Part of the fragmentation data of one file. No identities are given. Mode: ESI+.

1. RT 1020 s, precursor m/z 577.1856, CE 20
356.0952: 100 / 178.0323: 73 / 401.1533: 39 / 296.0742: 11 / 355.0698: 9 / 178.2250: 6 / 329.8422: 4 / 281.0680: 4 / 256.9266: 4 / 555.6861: 3 / 266.8996: 3 / 418.1892: 3 / 573.1018: 3 / 448.7632: 3

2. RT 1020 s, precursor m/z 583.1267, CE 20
443.1370: 100 / 462.1091: 33 / 287.0913: 31 / 523.0933: 30 / 245.0692: 9 / 503.0715: 8 / 541.1031: 8 / 287.0564: 5 / 305.1016: 4 / 521.0791: 4 / 233.8669: 4 / 351.9676: 3 / 162.9206: 3 / 341.0058: 3

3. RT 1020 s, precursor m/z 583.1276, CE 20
443.1378: 100 / 523.0945: 30 / 287.0918: 29 / 462.1101: 10 / 503.0706: 9 / 245.0698: 8 / 265.1046: 8 / 287.0573: 5 / 541.1050: 5 / 521.0767: 5 / 305.1015: 5 / 178.2256: 4 / 443.1731: 3 / 326.7242: 3

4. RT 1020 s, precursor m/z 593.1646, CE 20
339.0653: 100 / 547.1651: 25 / 504.1595: 14 / 357.0757: 13 / 529.1560: 11 / 486.1474: 11 / 303.1707: 5 / 311.0698: 5 / 355.0701: 3 / 237.1022: 3 / 293.0610: 3 / 194.0963: 3 / 89.0596: 3 / 133.0858: 2

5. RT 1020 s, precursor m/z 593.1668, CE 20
339.0652: 100 / 547.1652: 31 / 504.1596: 16 / 529.1550: 14 / 357.0764: 13 / 486.1486: 9 / 303.1705: 8 / 311.0703: 5 / 237.1017: 5 / 277.0948: 5 / 355.0705: 4 / 573.6201: 3 / 86.0966: 3 / 314.2365: 3

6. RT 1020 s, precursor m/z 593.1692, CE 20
339.0651: 100 / 547.1664: 24 / 529.1537: 16 / 504.1596: 15 / 357.0756: 14 / 486.1496: 8 / 303.1703: 6 / 311.0695: 6 / 194.0965: 4 / 237.1018: 4 / 355.0703: 4 / 204.0988: 3 / 62.0263: 3 / 415.2058: 3

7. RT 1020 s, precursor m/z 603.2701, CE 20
415.1640: 100 / 180.1013: 3 / 356.1330: 3 / 427.1997: 2 / 460.2110: 2 / 587.0274: 2 / 283.7080: 2 / 216.0619: 2 / 121.1497: 2 / 427.1324: 2 / 387.8649: 2 / 387.0170: 2 / 471.2108: 2 / 247.1000: 1

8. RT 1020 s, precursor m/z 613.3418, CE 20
613.3417: 100 / 171.0809: 3 / 300.1242: 2 / 100.0990: 2 / 479.1710: 2 / 594.4370: 2 / 497.7543: 2 / 240.7949: 2 / 215.8757: 1

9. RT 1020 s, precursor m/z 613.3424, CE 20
613.3417: 100 / 178.2290: 2 / 437.0024: 2 / 535.0765: 2 / 505.2139: 1 / 455.0128: 1 / 165.9296: 1 / 426.3982: 1 / 455.1987: 1 / 338.2317: 1 / 148.9120: 1 / 589.9650: 1 / 603.4707: 1 / 90.0853: 1

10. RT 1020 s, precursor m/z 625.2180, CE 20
377.0908: 100 / 437.1122: 34 / 333.1009: 12 / 419.1019: 8 / 449.1847: 7 / 178.2261: 6 / 363.1129: 4 / 279.0903: 3 / 303.0919: 3 / 343.3990: 3 / 432.4460: 2 / 619.4746: 2 / 437.1436: 2 / 619.0046: 2

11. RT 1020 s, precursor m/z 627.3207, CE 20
627.3200: 100 / 377.0925: 6 / 159.1168: 6 / 378.0947: 4 / 330.7097: 3 / 379.0955: 3 / 279.0912: 3 / 563.0529: 3 / 83.9348: 3 / 125.8925: 3 / 471.7725: 3 / 379.8226: 3 / 464.7745: 3 / 271.8461: 2

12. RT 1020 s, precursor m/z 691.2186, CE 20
377.0915: 100 / 437.1125: 41 / 515.1857: 19 / 367.0611: 18 / 419.1020: 14 / 333.1017: 11 / 497.1758: 6 / 237.1028: 6 / 385.0711: 6 / 279.0907: 6 / 303.0907: 5 / 377.1196: 4 / 311.0721: 4 / 116.0214: 3

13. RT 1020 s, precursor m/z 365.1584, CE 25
365.1579: 100 / 189.0912: 18 / 190.0862: 11 / 189.0544: 8 / 139.8459: 5 / 106.0335: 5 / 223.8913: 5 / 284.2502: 5 / 71.1030: 5 / 234.9296: 5 / 345.8540: 5 / 339.3676: 5 / 290.1258: 3

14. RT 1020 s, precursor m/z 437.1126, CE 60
56.9650: 100 / 116.9861: 65 / 98.9756: 54 / 134.9967: 44 / 133.0174: 35 / 251.0957: 23 / 115.0068: 19 / 175.0279: 19 / 233.0852: 19 / 223.0643: 14 / 235.0647: 13 / 151.0280: 11 / 84.9599: 11 / 153.0072: 8

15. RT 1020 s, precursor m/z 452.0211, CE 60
171.0804: 100 / 231.9816: 65 / 249.9922: 42 / 132.9696: 37 / 245.0260: 32 / 259.0048: 31 / 230.9744: 22 / 243.0098: 21 / 230.9974: 18 / 227.0151: 13 / 116.9745: 10 / 274.0032: 9 / 277.0156: 9 / 261.0197: 8

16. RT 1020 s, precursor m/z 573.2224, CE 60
245.0697: 100 / 227.0589: 86 / 263.0804: 20 / 209.0488: 15 / 98.9753: 14 / 116.9858: 13 / 171.0328: 12 / 162.9913: 11 / 144.9807: 10 / 209.0847: 9 / 227.0954: 8 / 189.0436: 7 / 146.9966: 5 / 128.9859: 5

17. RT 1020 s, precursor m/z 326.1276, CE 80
56.9649: 100 / 171.0330: 43 / 153.0224: 19 / 183.0331: 17 / 189.0436: 15 / 137.0274: 12 / 197.0488: 11 / 155.0378: 8 / 128.9855: 7 / 146.9961: 6 / 123.0117: 6 / 179.0377: 6 / 181.0534: 6 / 91.0542: 5

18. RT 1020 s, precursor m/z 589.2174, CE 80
56.9650: 100 / 225.0800: 72 / 171.0328: 60 / 243.0904: 24 / 189.0433: 22 / 123.0116: 14 / 137.0274: 12 / 116.9857: 11 / 98.9753: 11 / 179.0742: 11 / 207.0698: 10 / 134.9964: 10 / 151.0430: 9 / 153.0220: 8

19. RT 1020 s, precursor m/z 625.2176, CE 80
56.9650: 100 / 98.9755: 50 / 116.9860: 35 / 115.0068: 26 / 133.0171: 16 / 215.0744: 14 / 233.0849: 13 / 134.9962: 10 / 84.9597: 9 / 227.0590: 7 / 153.0220: 6 / 575.7443: 6 / 304.9437: 6 / 522.9912: 6

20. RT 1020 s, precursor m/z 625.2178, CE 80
56.9649: 100 / 116.9861: 54 / 98.9756: 54 / 115.0068: 27 / 133.0173: 21 / 134.9967: 20 / 233.0846: 11 / 205.0538: 9 / 84.9597: 9 / 215.0742: 8 / 157.0172: 7 / 70.0651: 4 / 175.0278: 4 / 235.0650: 4

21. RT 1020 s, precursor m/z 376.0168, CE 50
234.0201: 100 / 215.0018: 65 / 245.0487: 64 / 233.0123: 52 / 227.0380: 51 / 216.0095: 41 / 56.9650: 27 / 307.0493: 18 / 172.0838: 14 / 252.0307: 12 / 85.0285: 12 / 171.0808: 11 / 263.0594: 10 / 289.0387: 7

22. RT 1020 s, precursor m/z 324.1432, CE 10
324.1438: 100 / 283.0858: 22 / 301.0953: 19 / 282.9059: 9 / 89.0598: 8 / 301.9043: 6 / 283.8920: 6 / 306.1361: 5 / 227.0857: 5 / 282.8583: 5 / 249.0985: 5 / 289.0727: 4 / 278.1411: 4 / 283.0636: 4

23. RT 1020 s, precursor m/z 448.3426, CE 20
448.3425: 100 / 448.1666: 1 / 448.2559: 1

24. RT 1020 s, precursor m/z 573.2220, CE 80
227.0592: 100 / 245.0695: 76 / 209.0484: 31 / 171.0329: 25 / 98.9753: 17 / 144.9807: 16 / 263.0802: 15 / 56.9648: 15 / 227.0953: 14 / 209.0849: 14 / 116.9856: 10 / 162.9912: 9 / 189.0431: 9 / 110.9753: 8

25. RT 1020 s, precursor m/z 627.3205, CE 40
627.3192: 100 / 569.3146: 71 / 451.1323: 14 / 178.2265: 14 / 469.1419: 9 / 379.0739: 8 / 397.0839: 8 / 498.4532: 6 / 61.0919: 6 / 96.0784: 6 / 238.1177: 5 / 150.9090: 5 / 149.1975: 5 / 525.2853: 5

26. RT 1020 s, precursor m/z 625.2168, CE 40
303.0905: 100 / 377.0907: 37 / 321.1010: 26 / 279.0906: 15 / 275.0956: 12 / 267.0511: 11 / 249.0410: 10 / 235.1005: 7 / 263.0589: 7 / 297.1014: 6 / 245.0691: 5 / 437.1326: 4 / 211.0935: 3 / 293.1058: 3

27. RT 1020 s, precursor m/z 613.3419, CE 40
613.3414: 100 / 357.0449: 6 / 391.1790: 3 / 373.1680: 2 / 315.1302: 2 / 237.0436: 2 / 148.8781: 2 / 120.9658: 2 / 293.1488: 2 / 250.8550: 2 / 574.5765: 2 / 178.1814: 2 / 567.4016: 1 / 121.9466: 1

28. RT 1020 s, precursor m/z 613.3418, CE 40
613.3416: 100 / 171.0807: 5 / 178.2284: 3 / 109.8701: 2 / 181.1888: 2 / 121.8593: 2 / 164.1867: 1 / 262.9538: 1 / 422.0311: 1 / 281.1780: 1 / 73.0193: 1 / 445.4019: 1 / 197.2395: 1 / 102.9105: 1

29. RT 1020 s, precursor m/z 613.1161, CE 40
318.0526: 100 / 354.0620: 11 / 140.0168: 8 / 118.0651: 8 / 258.0287: 7 / 178.2261: 6 / 336.0505: 6 / 182.0270: 5 / 255.9948: 5 / 530.9949: 4 / 339.7561: 4 / 272.0892: 4 / 375.0883: 4 / 488.2762: 4

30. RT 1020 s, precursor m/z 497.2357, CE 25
497.2357: 100 / 321.1664: 1

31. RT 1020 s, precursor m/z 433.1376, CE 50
174.9901: 100 / 158.9952: 44 / 245.0319: 34 / 131.0003: 26 / 189.0056: 25 / 156.9795: 24 / 199.0265: 22 / 170.9952: 16 / 140.9845: 11 / 263.0426: 9 / 177.0058: 8 / 143.0003: 8 / 116.9847: 7 / 227.0215: 7

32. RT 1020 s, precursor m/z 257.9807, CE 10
257.9808: 100 / 194.0188: 26 / 217.0057: 9 / 62.9815: 5 / 236.0230: 2 / 218.0121: 2 / 235.0153: 2 / 195.0223: 2 / 215.9978: 1 / 126.9435: 1 / 214.9645: 1 / 125.9357: 1 / 216.9822: 1 / 235.8707: 1

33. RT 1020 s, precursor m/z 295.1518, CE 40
247.1232: 100 / 85.0287: 18 / 295.1524: 8 / 86.0318: 5 / 278.1184: 4 / 79.0541: 4 / 107.0854: 4 / 196.0757: 4 / 81.0700: 4 / 91.0542: 4 / 56.9648: 4 / 119.0856: 4 / 105.0700: 3 / 133.0648: 3

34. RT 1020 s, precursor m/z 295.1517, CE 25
295.1518: 100 / 247.1231: 53 / 85.0286: 5 / 278.1180: 4 / 236.0995: 3 / 259.1328: 3 / 210.0289: 2 / 277.1406: 2 / 251.1618: 2 / 272.0466: 2 / 225.0793: 1 / 198.0213: 1 / 159.1172: 1 / 213.1276: 1

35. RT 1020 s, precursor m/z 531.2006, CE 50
277.0948: 100 / 254.0831: 19 / 253.0794: 16 / 222.1110: 9 / 221.1076: 6 / 280.0982: 6 / 194.0969: 5 / 211.0404: 4 / 210.0371: 4 / 279.0947: 3 / 355.2097: 2 / 248.1266: 1 / 159.1168: 1

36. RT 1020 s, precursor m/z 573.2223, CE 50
245.0697: 100 / 227.0590: 46 / 263.0803: 24 / 209.0850: 6 / 227.0952: 5 / 158.9960: 4 / 144.9803: 4 / 172.9760: 3 / 268.0859: 3 / 297.1013: 3 / 279.0906: 3 / 263.0963: 3 / 116.9859: 3 / 162.9911: 3

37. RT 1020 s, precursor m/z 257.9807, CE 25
194.0188: 100 / 62.9816: 67 / 125.9357: 37 / 193.9900: 32 / 166.0239: 24 / 84.9596: 16 / 257.9808: 16 / 155.0340: 11 / 217.0054: 10 / 195.0223: 7 / 192.9821: 6 / 236.0230: 4 / 214.9645: 4 / 235.0154: 4

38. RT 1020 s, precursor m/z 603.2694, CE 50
245.0698: 100 / 227.0592: 56 / 263.0806: 24 / 178.2290: 6 / 180.1015: 6 / 453.1100: 4 / 453.0461: 4 / 259.0853: 4 / 209.0479: 4 / 384.6672: 4 / 150.0329: 4 / 395.4459: 4 / 544.6385: 3 / 97.8740: 3

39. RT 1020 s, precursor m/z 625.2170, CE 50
303.0904: 100 / 275.0954: 68 / 235.1004: 25 / 157.0174: 24 / 321.1014: 24 / 279.0902: 22 / 233.0853: 20 / 245.0700: 19 / 293.1057: 17 / 98.9752: 12 / 235.0643: 11 / 263.0591: 11 / 239.0592: 10 / 297.1009: 9

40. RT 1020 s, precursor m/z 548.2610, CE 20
548.2605: 100 / 156.0767: 4 / 372.1446: 2 / 502.2548: 1

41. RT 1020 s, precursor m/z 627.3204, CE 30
627.3196: 100 / 569.3151: 7 / 451.1314: 4 / 486.4727: 3 / 414.4890: 2 / 432.4289: 2 / 97.8751: 2 / 176.8509: 2 / 129.0501: 2 / 304.8866: 2 / 418.1309: 2 / 225.8977: 2 / 109.9082: 2 / 215.1737: 2

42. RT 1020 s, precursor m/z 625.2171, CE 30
377.0908: 100 / 303.0900: 34 / 279.0901: 14 / 321.1018: 9 / 178.2272: 7 / 297.1007: 6 / 333.1007: 3 / 449.1851: 3 / 241.0992: 2 / 304.2571: 2 / 196.1309: 2 / 249.0395: 2 / 393.0811: 2 / 245.0694: 2

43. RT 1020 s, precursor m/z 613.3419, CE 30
613.3415: 100 / 171.0803: 3 / 534.7318: 2 / 297.8268: 2 / 372.4293: 1 / 153.8861: 1 / 129.0146: 1 / 298.3419: 1 / 390.4703: 1 / 208.7677: 1 / 125.0319: 1 / 576.9847: 1 / 185.9080: 1 / 65.0162: 1

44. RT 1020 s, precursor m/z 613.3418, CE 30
613.3417: 100 / 178.2277: 6 / 357.0451: 4 / 391.1786: 2 / 542.5993: 2 / 247.1507: 2 / 243.0310: 1 / 420.0457: 1 / 343.0464: 1 / 511.0902: 1 / 285.7139: 1 / 409.1872: 1 / 419.1749: 1 / 168.8295: 1

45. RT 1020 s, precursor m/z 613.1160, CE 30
318.0524: 100 / 267.1958: 2 / 171.0800: 2 / 66.9131: 2 / 159.1169: 2 / 290.2117: 2 / 114.0658: 2 / 224.7509: 1 / 516.5999: 1 / 61.0549: 1 / 213.1230: 1 / 276.7537: 1 / 456.1716: 1 / 118.0314: 1

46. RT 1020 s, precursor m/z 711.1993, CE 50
245.0695: 100 / 227.0591: 51 / 263.0803: 27 / 209.0482: 7 / 268.0854: 4 / 171.0331: 2 / 171.0800: 2 / 288.0464: 2 / 241.0562: 2 / 147.9003: 2 / 72.9696: 2 / 128.8334: 2 / 439.6774: 2 / 592.6002: 1

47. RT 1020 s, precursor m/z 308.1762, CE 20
308.1761: 100 / 245.0700: 3 / 263.0805: 1 / 85.0287: 1 / 267.0537: 1

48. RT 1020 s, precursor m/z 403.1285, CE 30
245.1063: 100 / 263.1169: 30 / 227.0958: 27 / 315.1119: 8 / 287.1170: 6 / 343.1074: 4 / 401.0766: 3 / 268.1220: 3 / 167.0706: 3 / 232.9288: 3 / 103.1108: 3 / 355.7735: 2 / 129.0181: 2 / 285.0633: 2

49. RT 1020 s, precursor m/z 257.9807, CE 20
194.0187: 100 / 257.9807: 38 / 62.9815: 37 / 125.9356: 17 / 166.0238: 13 / 193.9902: 11 / 217.0054: 11 / 195.0222: 6 / 155.0340: 6 / 84.9594: 4 / 236.0230: 4 / 235.0153: 3 / 126.9434: 3 / 192.9820: 3

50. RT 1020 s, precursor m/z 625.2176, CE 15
437.1122: 100 / 377.0911: 63 / 419.1016: 8 / 333.1012: 7 / 449.1847: 3

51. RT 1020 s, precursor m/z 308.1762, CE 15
308.1757: 100 / 245.0698: 2 / 263.0800: 1 / 267.0529: 1 / 285.0244: 1

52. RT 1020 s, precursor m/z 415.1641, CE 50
227.0590: 100 / 245.0695: 98 / 263.0801: 20 / 209.0484: 19 / 189.0433: 16 / 171.0328: 16 / 250.0750: 6 / 268.0856: 5 / 183.0328: 3 / 201.0433: 3 / 197.0484: 2 / 56.9646: 2 / 153.0223: 2 / 215.0589: 2

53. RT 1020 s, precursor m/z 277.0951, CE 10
277.0950: 100 / 277.1415: 2 / 277.1783: 1

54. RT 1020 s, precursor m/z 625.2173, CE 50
303.0904: 100 / 275.0955: 67 / 321.1011: 25 / 235.1005: 20 / 279.0903: 20 / 157.0173: 19 / 233.0850: 15 / 293.1061: 14 / 263.0591: 13 / 175.0278: 10 / 235.0642: 10 / 116.9859: 8 / 98.9754: 8 / 56.9648: 8

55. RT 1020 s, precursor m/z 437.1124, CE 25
377.0908: 100 / 321.1010: 81 / 303.0905: 53 / 297.1011: 31 / 279.0905: 10 / 267.0517: 9 / 344.1170: 9 / 333.1009: 5 / 263.0594: 3 / 389.0906: 3 / 337.0955: 3 / 253.1113: 3 / 293.1062: 3 / 275.0957: 2

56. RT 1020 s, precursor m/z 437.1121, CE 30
321.1007: 100 / 303.0901: 60 / 377.0906: 35 / 297.1007: 25 / 344.1168: 12 / 275.0953: 10 / 293.1058: 10 / 279.0899: 8 / 253.1108: 6 / 263.0588: 5 / 281.0693: 4 / 235.1003: 4 / 267.0515: 3 / 337.0954: 2

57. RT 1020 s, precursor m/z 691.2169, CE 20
377.0911: 100 / 437.1124: 36 / 367.0607: 17 / 515.1863: 15 / 419.1019: 12 / 333.1014: 10 / 497.1748: 8 / 385.0710: 8 / 237.1024: 5 / 321.1013: 4 / 303.0907: 4 / 389.0905: 3 / 469.0925: 2 / 194.0964: 2

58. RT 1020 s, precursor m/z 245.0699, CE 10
245.0700: 100 / 227.0592: 17 / 174.9901: 8 / 158.9952: 6 / 173.0129: 3 / 189.0056: 3 / 227.1835: 2 / 199.1331: 2 / 177.0057: 2 / 209.1171: 2 / 199.1117: 1 / 227.1430: 1 / 156.9796: 1 / 203.0423: 1

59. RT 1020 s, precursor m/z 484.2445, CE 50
176.0705: 100 / 161.0471: 15 / 126.0912: 2 / 166.0862: 1

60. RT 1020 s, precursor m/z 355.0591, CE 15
314.0324: 100 / 291.0164: 29 / 332.0429: 5 / 331.9162: 4 / 301.0123: 4 / 308.9003: 3 / 270.0427: 3 / 355.0623: 2 / 273.0065: 2 / 171.0806: 2 / 313.9051: 1

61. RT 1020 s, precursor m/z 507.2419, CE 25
331.2094: 100 / 507.2410: 22 / 331.1160: 4

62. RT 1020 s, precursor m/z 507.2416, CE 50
331.2091: 100

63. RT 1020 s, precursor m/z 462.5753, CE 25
296.0702: 100 / 352.0278: 26 / 315.0437: 14 / 255.9954: 12 / 297.0735: 10 / 334.0173: 8 / 198.0222: 6 / 136.0759: 5 / 188.0820: 3 / 274.0057: 3 / 237.9848: 3 / 353.0307: 3 / 370.0382: 2 / 236.0489: 2

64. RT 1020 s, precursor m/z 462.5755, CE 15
296.0703: 100 / 315.0438: 14 / 297.0737: 10 / 324.0492: 2 / 352.0279: 1

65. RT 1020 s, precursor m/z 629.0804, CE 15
629.0802: 100 / 352.0281: 16 / 481.5482: 12 / 533.0477: 5 / 334.0171: 5 / 296.0703: 3 / 482.0496: 2

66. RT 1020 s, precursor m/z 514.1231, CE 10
296.0702: 100 / 437.1123: 33 / 297.0736: 9 / 377.0911: 8 / 438.1159: 5 / 505.1168: 3 / 367.0929: 2 / 514.1217: 1

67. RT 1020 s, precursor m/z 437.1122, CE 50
56.9642: 100 / 116.9854: 72 / 275.0952: 71 / 98.9748: 69 / 175.0273: 69 / 251.0952: 51 / 134.9960: 48 / 235.0638: 37 / 233.0846: 36 / 133.0167: 34 / 293.1057: 31 / 157.0167: 30 / 321.1009: 22 / 115.0061: 21

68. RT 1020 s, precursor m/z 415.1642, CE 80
171.0329: 100 / 56.9649: 94 / 189.0434: 73 / 183.0329: 34 / 227.0591: 29 / 201.0435: 24 / 197.0486: 19 / 153.0223: 19 / 209.0485: 16 / 155.0380: 14 / 199.0642: 12 / 137.0274: 11 / 181.0536: 10 / 215.0591: 9

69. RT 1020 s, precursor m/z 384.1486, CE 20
263.1283: 100 / 384.1481: 5 / 332.8302: 2 / 319.8550: 1

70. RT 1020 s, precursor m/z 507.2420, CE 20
331.2092: 100 / 507.2413: 84 / 331.1167: 5 / 331.1744: 4 / 159.1168: 2 / 330.1698: 2

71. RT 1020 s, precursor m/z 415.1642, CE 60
227.0591: 100 / 245.0697: 59 / 189.0435: 44 / 171.0329: 43 / 209.0485: 28 / 183.0330: 11 / 201.0434: 10 / 56.9649: 10 / 197.0486: 7 / 153.0223: 7 / 215.0591: 6 / 263.0802: 6 / 250.0751: 5 / 199.0644: 4

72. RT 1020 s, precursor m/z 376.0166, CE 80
234.0199: 100 / 56.9650: 86 / 216.0094: 46 / 245.0485: 18 / 252.0307: 12 / 227.0378: 9 / 197.9989: 7 / 128.0620: 7 / 85.0284: 6 / 129.0654: 5 / 190.9342: 5 / 260.0355: 4 / 243.0329: 3 / 91.0542: 2

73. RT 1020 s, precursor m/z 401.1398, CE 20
274.0864: 100 / 225.1099: 25 / 265.0811: 24 / 256.0758: 23 / 401.1421: 9 / 283.0919: 4 / 237.1021: 3 / 194.0965: 2 / 285.0789: 2 / 295.0490: 2 / 159.1169: 2 / 267.0900: 1

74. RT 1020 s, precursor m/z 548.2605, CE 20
548.2603: 100 / 372.1445: 19 / 156.0769: 4 / 133.0856: 1 / 252.0398: 1

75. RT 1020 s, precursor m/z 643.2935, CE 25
643.2931: 100 / 585.2866: 1

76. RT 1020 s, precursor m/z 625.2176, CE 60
275.0955: 100 / 56.9649: 71 / 157.0173: 71 / 98.9755: 70 / 233.0851: 69 / 116.9861: 65 / 303.0906: 48 / 175.0280: 36 / 235.0642: 36 / 115.0068: 32 / 235.1006: 31 / 134.9966: 25 / 251.0956: 21 / 293.1060: 20

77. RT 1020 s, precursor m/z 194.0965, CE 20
194.0966: 100

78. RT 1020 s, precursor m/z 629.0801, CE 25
352.0278: 100 / 255.9954: 38 / 334.0172: 29 / 274.0059: 12 / 533.0473: 11 / 629.0804: 10 / 370.0384: 9 / 237.9847: 7 / 343.0228: 2 / 375.0438: 2 / 295.0064: 2 / 208.0283: 2 / 366.0433: 2 / 551.0587: 1

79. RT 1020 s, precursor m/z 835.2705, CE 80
56.9650: 100 / 116.9861: 46 / 98.9756: 43 / 115.0068: 27 / 134.9967: 20 / 133.0172: 18 / 233.0850: 15 / 215.0747: 9 / 84.9596: 8 / 205.0534: 7 / 157.0170: 6 / 117.0697: 5 / 175.0279: 4 / 251.0954: 4

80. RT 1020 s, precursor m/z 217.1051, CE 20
217.1051: 100

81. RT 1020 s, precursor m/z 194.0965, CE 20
194.0965: 100

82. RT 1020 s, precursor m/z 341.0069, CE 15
341.0067: 100 / 261.0498: 55 / 277.0448: 9 / 123.1168: 2 / 243.0902: 2 / 165.1274: 2 / 245.0698: 1 / 137.1324: 1 / 198.0338: 1 / 323.0790: 1 / 281.0696: 1 / 183.1380: 1 / 300.0407: 1

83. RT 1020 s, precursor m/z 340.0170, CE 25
317.0008: 100 / 335.0115: 93 / 255.0545: 16 / 298.9905: 14 / 299.0427: 12 / 317.0705: 10 / 273.0654: 7 / 126.0915: 7 / 299.0593: 6 / 302.0469: 4 / 292.9644: 4 / 85.0286: 3 / 237.0443: 1

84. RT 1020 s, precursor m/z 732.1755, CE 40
303.0907: 100 / 321.1013: 28 / 275.0960: 21 / 279.0909: 18 / 377.0910: 17 / 235.1008: 9 / 263.0590: 7 / 297.1015: 6 / 157.0172: 6 / 159.1168: 5 / 293.1066: 5 / 261.0802: 4 / 235.0645: 3 / 119.0855: 2

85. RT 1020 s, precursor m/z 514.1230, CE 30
296.0702: 100 / 377.0910: 40 / 303.0907: 16 / 297.0736: 10 / 198.0223: 6 / 279.0908: 6 / 136.0759: 5 / 378.0944: 5 / 321.1013: 5 / 352.0281: 4 / 188.0821: 3 / 159.1169: 3 / 437.1130: 3 / 389.0910: 3

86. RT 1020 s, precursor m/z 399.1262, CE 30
223.0939: 100 / 308.0241: 13 / 224.0973: 8 / 204.9819: 5 / 336.0182: 3 / 399.1258: 2 / 85.0280: 2 / 119.0099: 2 / 302.9846: 2 / 265.0184: 2 / 283.1327: 2 / 338.0346: 2 / 199.0209: 2 / 265.1222: 2

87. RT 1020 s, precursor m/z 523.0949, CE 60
227.0591: 100 / 245.0696: 58 / 171.0329: 31 / 209.0485: 24 / 189.0434: 17 / 263.0799: 9 / 183.0330: 6 / 153.0222: 5 / 197.0486: 4 / 201.0435: 4 / 56.9649: 3 / 250.0745: 3 / 199.0641: 2 / 234.0199: 2

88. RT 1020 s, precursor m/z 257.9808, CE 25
194.0185: 100 / 62.9807: 74 / 125.9350: 44 / 193.9897: 30 / 166.0234: 29 / 257.9808: 15 / 155.0336: 11 / 84.9587: 10 / 217.0054: 8 / 132.0437: 8 / 235.0153: 7 / 126.9429: 6 / 192.9817: 6 / 212.0002: 6

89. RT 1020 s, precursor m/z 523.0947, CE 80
171.0329: 100 / 227.0590: 53 / 189.0434: 47 / 56.9649: 46 / 183.0328: 31 / 209.0484: 27 / 153.0223: 20 / 201.0434: 14 / 197.0484: 12 / 245.0695: 11 / 234.0202: 7 / 137.0272: 7 / 181.0534: 7 / 179.0380: 7

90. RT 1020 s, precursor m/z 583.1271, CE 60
227.0590: 100 / 245.0696: 74 / 209.0484: 20 / 171.0328: 18 / 263.0803: 15 / 189.0433: 8 / 264.0400: 6 / 171.0802: 4 / 245.0473: 3 / 183.0328: 3 / 268.0862: 3 / 56.9647: 3 / 250.0744: 2 / 153.0228: 2

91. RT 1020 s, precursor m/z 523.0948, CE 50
245.0696: 100 / 227.0591: 85 / 263.0802: 19 / 209.0485: 15 / 171.0329: 9 / 189.0435: 4 / 268.0855: 3 / 250.0747: 3 / 171.0802: 2 / 307.0492: 1 / 183.0328: 1 / 259.0853: 1 / 153.0219: 1 / 215.0017: 1

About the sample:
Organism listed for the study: Homo sapiens
Dataset: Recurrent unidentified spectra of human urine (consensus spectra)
